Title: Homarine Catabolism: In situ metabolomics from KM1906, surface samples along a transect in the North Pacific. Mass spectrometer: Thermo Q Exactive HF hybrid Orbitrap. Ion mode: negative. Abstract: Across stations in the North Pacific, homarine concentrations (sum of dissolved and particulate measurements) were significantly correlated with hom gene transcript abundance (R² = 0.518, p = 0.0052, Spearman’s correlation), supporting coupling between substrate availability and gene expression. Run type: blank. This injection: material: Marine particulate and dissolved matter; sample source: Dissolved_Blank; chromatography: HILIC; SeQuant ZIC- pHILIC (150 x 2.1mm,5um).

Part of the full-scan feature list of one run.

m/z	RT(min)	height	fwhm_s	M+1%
75.008	6.25	4.5e5	252	-
109.040	6.29	3.4e5	8	-
237.124	6.37	3.9e5	149	-
106.040	6.44	2.1e6	7	5
210.059	6.52	4.8e5	18	-
80.964	6.53	1.1e6	18	-
61.017	6.53	7.2e5	7	-
106.040	6.62	2.1e6	7	-
107.035	6.62	4.2e5	8	-
93.033	6.64	4.1e5	228	-
96.976	6.73	5.5e5	7	-
61.017	6.75	4.2e5	12	-
200.002	6.78	8.4e6	22	7
76.969	6.78	1.5e6	9	-
214.080	6.78	5.5e5	131	-
373.968	6.80	4.1e5	21	-
106.040	6.84	2.2e6	6	-
107.035	6.84	4.9e5	6	-
109.040	6.84	4.5e5	8	-
91.029	6.84	3.5e5	5	-
96.976	6.89	5.9e5	19	-
107.035	7.01	7.4e5	4	-
116.928	7.04	3.6e5	78	-
61.017	7.07	6.3e5	7	-
61.001	7.07	3.9e5	36	-
83.024	7.14	9.0e5	6	-
106.040	7.15	3.9e6	6	7
107.035	7.15	1.0e6	5	-
132.056	7.15	5.8e5	7	-
91.029	7.15	4.7e5	7	-
145.051	7.15	4.3e5	5	-
92.024	7.15	3.4e5	5	-
61.987	7.17	1.0e7	27	-
95.979	7.23	8.9e5	82	-
106.040	7.27	1.9e6	8	-
107.035	7.27	4.6e5	8	-
61.987	7.39	4.0e6	4	-
83.024	7.42	7.4e5	8	-
109.040	7.42	5.2e5	8	-
61.987	7.45	4.0e6	25	-
172.991	7.53	2.0e6	19	8
106.040	7.62	1.7e6	6	6
107.035	7.62	4.5e5	5	-
132.056	7.62	3.8e5	6	-
106.040	7.78	1.7e6	5	-
61.017	7.78	7.3e5	5	-
83.024	7.78	6.0e5	4	-
107.035	7.78	4.9e5	4	-
211.912	7.79	4.1e5	8	-
61.017	7.81	4.5e5	10	-
106.040	7.89	2.2e6	7	6
107.035	7.89	5.6e5	7	-
109.040	7.89	4.7e5	7	-
61.987	7.94	4.1e6	4	-
96.976	7.94	7.0e5	59	-
166.054	7.95	1.4e6	291	-
95.979	8.03	9.9e5	51	-
80.964	8.06	1.1e6	18	-
210.059	8.06	3.6e5	24	-
214.080	8.08	5.6e5	90	-
211.911	8.11	3.5e5	14	-
61.987	8.13	5.4e6	24	-
61.001	8.13	3.4e5	14	-
61.017	8.14	8.6e5	10	7
212.235	8.14	3.6e5	10	-
106.040	8.20	4.8e6	4	5
83.024	8.20	1.6e6	4	-
109.040	8.20	1.2e6	4	-
107.035	8.20	1.0e6	4	-
91.029	8.20	7.0e5	4	-
132.056	8.20	6.8e5	7	-
65.013	8.20	6.3e5	5	-
82.029	8.20	5.2e5	4	-
82.040	8.20	5.0e5	4	-
68.013	8.20	5.0e5	6	-
145.051	8.20	4.9e5	6	-
92.024	8.20	4.8e5	4	-
148.051	8.20	3.9e5	5	-
111.055	8.20	3.4e5	9	-
120.056	8.20	3.3e5	7	-
105.045	8.20	3.3e5	7	-
136.051	8.20	3.3e5	5	-
80.916	8.27	3.3e6	20	-
87.044	8.27	4.1e5	146	-
252.884	8.28	1.0e6	19	-
78.918	8.30	2.9e6	19	-
254.882	8.30	9.9e5	19	-
330.862	8.30	4.2e5	20	-
332.860	8.30	4.0e5	20	-
142.916	8.31	4.4e5	15	-
140.918	8.33	4.5e5	17	-
106.040	8.35	2.3e6	7	-
109.040	8.35	6.0e5	9	-
61.017	8.36	7.4e5	6	-
153.039	8.45	5.6e5	20	-
96.976	8.61	6.7e5	36	-
61.987	8.65	3.5e6	16	-
106.040	8.76	2.6e6	5	-
109.040	8.76	5.5e5	7	-
96.976	8.84	6.8e5	25	-
61.017	8.86	6.6e5	6	-
137.986	8.87	1.6e6	19	-
61.987	8.93	3.6e6	16	-
95.979	8.95	1.1e6	74	-
80.964	8.95	8.2e5	43	-
61.001	8.95	4.1e5	60	-
107.035	8.98	7.7e5	9	-
68.013	8.98	3.6e5	12	-
92.024	8.98	3.3e5	12	-
61.987	9.06	3.2e6	6	-
106.040	9.09	3.2e6	4	6
109.040	9.09	7.5e5	4	-
132.056	9.09	6.0e5	5	-
91.029	9.09	4.8e5	4	-
145.051	9.09	4.7e5	5	-
65.013	9.09	3.4e5	5	-
61.987	9.18	3.3e6	11	-
208.934	9.26	5.2e5	22	-
61.017	9.30	4.8e5	9	-
211.912	9.34	3.7e5	7	-
106.040	9.35	3.2e6	5	-
61.017	9.35	9.5e5	6	-
107.035	9.35	9.5e5	5	-
132.056	9.35	6.6e5	5	-
212.235	9.35	3.3e5	6	-
145.051	9.35	3.3e5	15	-
61.987	9.41	3.5e6	10	-
80.964	9.51	8.8e5	30	-
61.001	9.51	4.3e5	21	-
95.979	9.54	1.1e6	12	-
96.976	9.54	7.3e5	33	-
91.029	9.54	3.9e5	4	-
214.080	9.60	5.3e5	179	-
194.905	9.60	3.9e5	248	-
62.996	9.67	8.3e6	1000	-
95.979	9.71	1.2e6	22	-
80.964	9.71	9.1e5	11	-
211.911	9.74	3.9e5	8	-
61.017	9.76	9.1e5	8	-
61.987	9.78	4.1e6	44	-
167.057	9.78	6.5e5	17	-
214.081	9.78	5.3e5	23	-
96.976	9.81	7.2e5	7	-
107.035	9.82	7.4e5	5	-
109.040	9.84	6.7e5	5	-
83.024	9.84	6.3e5	4	-
132.056	9.84	5.2e5	5	-
145.051	9.84	3.3e5	7	-
91.029	9.84	3.2e5	7	-
154.947	9.87	3.1e6	95	-
61.017	9.87	7.4e5	5	-
211.912	9.87	4.1e5	7	-
96.976	9.91	7.5e5	10	-
106.040	9.93	4.2e6	4	6
107.035	9.93	1.1e6	4	-
109.040	9.93	9.3e5	5	-
83.024	9.93	7.2e5	6	-
91.029	9.93	7.1e5	4	-
145.051	9.93	6.4e5	4	-
132.056	9.93	5.4e5	5	-
92.024	9.93	3.9e5	5	-
105.045	9.93	3.6e5	5	-
148.051	9.93	3.5e5	4	-
65.013	9.93	3.5e5	6	-
136.051	9.93	3.3e5	3	-
154.946	10.06	3.1e6	10	-
129.018	10.07	3.6e5	19	-
230.013	10.09	1.9e6	18	10
95.979	10.10	1.1e6	9	-
100.985	10.10	3.8e5	125	-
154.946	10.23	3.5e6	16	-
96.976	10.23	7.6e5	17	-
116.927	10.24	4.9e5	201	-
234.932	10.24	4.3e5	190	-
106.040	10.26	3.1e6	4	-
107.035	10.26	1.0e6	4	-
132.056	10.26	7.4e5	4	-
61.017	10.26	5.4e5	7	-
145.051	10.26	4.5e5	9	-
131.035	10.26	3.3e5	15	-
95.975	10.27	6.0e5	7	-
115.003	10.32	4.6e5	20	-
106.040	10.34	2.8e6	5	-
109.040	10.34	8.0e5	5	-
132.056	10.34	5.3e5	5	-
145.051	10.34	4.9e5	5	-
91.029	10.34	4.6e5	6	-
107.035	10.35	7.4e5	6	-
96.976	10.42	7.5e5	8	-
61.987	10.49	3.6e6	22	-
132.056	10.49	5.5e5	9	-
61.001	10.49	3.9e5	38	-
61.017	10.54	4.4e5	10	-
116.927	10.62	4.4e5	144	-
106.040	10.67	1.4e6	4	-
154.947	10.76	3.5e6	58	-
61.001	10.76	3.3e5	11	-
128.031	10.78	2.3e6	17	3
95.979	10.78	1.2e6	42	-
61.017	10.78	4.6e5	6	-
76.969	10.79	1.9e6	339	-
61.017	10.79	3.7e5	5	-
155.058	10.86	3.4e5	18	-
106.040	10.87	2.0e6	10	-
91.029	10.87	3.6e5	18	-
109.040	10.89	5.6e5	9	-
96.976	10.90	8.0e5	33	-
95.979	10.97	1.1e6	39	-
61.987	11.05	3.0e6	9	-
61.017	11.05	3.3e5	8	-
106.040	11.09	1.7e6	7	-
61.987	11.17	2.8e6	12	-
96.976	11.17	7.4e5	9	-
121.028	11.22	7.0e5	21	-
214.081	11.22	4.6e5	8	-
165.019	11.25	1.6e6	19	-
90.970	11.28	3.7e5	59	-
107.035	11.33	6.0e5	4	-
61.017	11.35	5.4e5	11	-
61.987	11.36	2.9e6	6	-
91.021	11.38	3.6e5	197	-
83.024	11.42	6.0e5	4	-
96.976	11.47	8.7e5	57	-
373.023	11.47	4.2e5	14	-
351.041	11.49	2.7e6	14	12
211.911	11.52	3.8e5	13	-
61.017	11.53	8.8e5	5	-
95.979	11.55	1.2e6	10	-
155.946	11.57	4.0e5	186	-
61.017	11.57	3.8e5	9	-
61.987	11.60	3.2e6	13	-
106.040	11.61	2.4e6	9	-
109.040	11.61	5.2e5	16	-
132.056	11.61	4.7e5	10	-
83.024	11.61	4.4e5	11	-
91.029	11.61	3.8e5	15	-
145.051	11.61	3.6e5	7	-
61.987	11.64	2.9e6	6	-
90.970	11.64	3.4e5	17	-
61.001	11.66	3.8e5	13	-
172.957	11.67	1.2e7	264	-
154.947	11.67	3.9e6	25	-
232.925	11.67	2.1e6	238	-
173.957	11.67	1.3e6	257	-
310.902	11.67	1.0e6	231	-
174.954	11.67	8.2e5	258	-
134.972	11.67	4.2e5	193	-
233.924	11.67	3.6e5	181	-
292.892	11.74	5.7e5	243	-
94.979	11.77	2.2e7	483	-
61.017	11.85	6.0e5	7	-
61.017	11.86	4.0e5	4	-
61.987	11.89	3.0e6	60	-
90.970	11.91	4.2e5	103	-
154.947	11.92	3.7e6	9	-
214.080	11.96	5.1e5	19	-
194.939	11.97	1.2e6	237	-
229.017	12.03	5.5e5	18	-
61.017	12.03	4.2e5	5	-
156.943	12.06	3.6e5	264	-
106.040	12.08	2.3e6	7	6
109.040	12.08	6.3e5	12	-
83.024	12.08	5.8e5	4	-
132.056	12.08	5.2e5	6	-
100.985	12.08	4.4e5	148	-
91.029	12.08	3.7e5	8	-
107.035	12.10	7.5e5	8	-
61.017	12.10	6.9e5	5	-
145.051	12.10	3.6e5	8	-
188.939	12.13	3.3e5	96	-
96.976	12.19	6.4e5	80	-
154.947	12.24	2.9e6	76	-
214.080	12.27	4.6e5	45	-
106.040	12.35	1.9e6	6	-
352.146	12.47	7.5e5	15	-
353.150	12.48	5.5e6	15	-
106.040	12.48	1.5e6	5	-
107.035	12.50	4.3e5	5	-
121.043	12.52	5.6e6	12	5
375.132	12.52	8.5e5	17	-
416.145	12.53	4.0e5	15	-
61.001	12.55	3.6e5	35	-
77.053	12.55	3.4e5	11	-
76.969	12.56	1.3e6	14	-
132.056	12.62	4.8e5	13	-
171.015	12.64	1.5e6	13	-
214.080	12.64	5.0e5	67	-
106.040	12.72	3.0e6	4	-
107.035	12.72	8.8e5	4	-
83.024	12.72	7.3e5	4	-
109.040	12.72	6.7e5	4	-
145.051	12.72	5.5e5	4	-
91.029	12.72	4.9e5	4	-
61.017	12.75	4.7e5	9	-
61.987	12.77	2.3e6	5	-
61.987	12.85	2.2e6	5	-
106.040	12.91	3.5e6	4	-
107.035	12.91	9.0e5	5	-
132.056	12.91	7.7e5	4	-
145.051	12.91	3.4e5	6	-
131.035	12.91	3.3e5	13	-
162.959	13.02	6.1e5	79	-
61.987	13.04	2.4e6	6	-
228.932	13.04	3.9e5	51	-
61.017	13.05	4.6e5	19	-
106.040	13.08	2.0e6	8	-
109.040	13.08	5.3e5	8	-
83.024	13.08	4.8e5	5	-
61.987	13.10	2.2e6	8	-
61.001	13.19	3.8e5	38	-
61.017	13.22	6.8e5	5	-
95.979	13.25	6.4e5	221	-
61.987	13.27	2.1e6	5	-
61.987	13.35	2.0e6	8	-
106.040	13.46	3.3e6	4	6
109.040	13.46	9.8e5	4	-
107.035	13.46	8.9e5	4	-
83.024	13.46	8.3e5	4	-
132.056	13.46	5.9e5	4	-
145.051	13.46	4.2e5	5	-
90.970	13.46	4.1e5	17	-
92.024	13.46	3.5e5	5	-
136.051	13.46	3.3e5	6	-
107.035	13.55	5.5e5	7	-
61.987	13.63	2.2e6	26	-
80.964	13.65	7.7e5	143	-
214.080	13.66	4.8e5	103	-
100.985	13.66	4.4e5	99	-
210.059	13.68	3.8e5	22	-
106.040	13.69	2.5e6	16	6
141.000	13.69	3.6e5	417	-
132.056	13.76	4.4e5	16	-
211.912	13.77	3.5e5	5	-
80.964	13.79	7.0e5	70	-
93.033	13.79	3.4e5	322	-
99.988	13.86	6.2e5	15	-
200.986	13.88	1.5e7	17	8
374.952	13.88	7.4e5	16	-
222.968	13.88	4.8e5	16	-
61.001	13.94	3.7e5	26	-
90.970	13.96	4.1e5	33	-
61.987	13.97	1.8e6	10	-
83.024	14.07	5.0e5	10	-
61.987	14.08	1.8e6	4	-
61.987	14.15	2.0e6	8	-
88.987	14.23	1.6e6	12	-
61.987	14.27	1.5e6	4	-
76.969	14.27	7.7e5	9	-
138.970	14.29	1.9e6	12	2
98.955	14.29	1.0e6	5	-
106.040	14.34	2.1e6	9	-
107.035	14.34	6.5e5	9	-
336.859	14.37	5.7e5	17	-
61.017	14.38	6.5e5	7	-
97.958	14.41	4.2e5	14	-
96.959	14.44	5.3e7	15	0
194.927	14.44	1.4e7	11	-
216.909	14.44	2.3e6	18	-
196.923	14.44	1.2e6	12	-
314.877	14.44	3.5e5	12	-
174.937	14.46	1.9e6	15	-
61.001	14.46	3.8e5	51	-
61.987	14.48	1.5e6	10	-
61.017	14.48	6.6e5	8	-
109.040	14.49	8.4e5	19	-
211.912	14.49	5.2e5	7	-
145.051	14.49	4.7e5	5	-
65.013	14.49	4.2e5	4	-
115.075	14.49	3.9e5	306	-
61.017	14.51	1.2e6	6	7
96.976	14.51	4.6e5	116	-
212.235	14.51	3.8e5	6	-
238.891	14.52	3.7e5	23	-
118.941	14.54	1.0e6	28	-
252.915	14.55	6.4e5	7	-
348.903	14.55	3.8e5	7	-
270.926	14.57	1.0e6	8	-
173.957	14.73	3.4e5	92	-
106.040	14.76	3.0e6	8	-
61.987	14.76	1.9e6	34	-
107.035	14.76	9.4e5	8	-
109.040	14.76	7.5e5	11	-
132.056	14.76	7.1e5	7	-
91.029	14.76	4.9e5	13	-
145.051	14.76	4.7e5	13	-
172.957	14.77	3.0e6	96	-
61.017	14.82	4.0e5	8	-
232.924	14.84	5.4e5	68	-
154.947	14.85	9.7e5	104	-
83.024	14.85	5.7e5	21	-
116.928	14.85	5.1e5	18	-
61.987	15.16	1.5e6	11	-
61.001	15.20	3.6e5	15	-
106.040	15.35	1.6e6	7	-
107.035	15.35	6.5e5	5	-
194.939	15.37	3.4e5	188	-
61.987	15.41	1.6e6	7	-
96.959	15.57	3.9e5	59	-
61.987	15.63	1.5e6	8	-
214.080	15.63	5.2e5	47	-
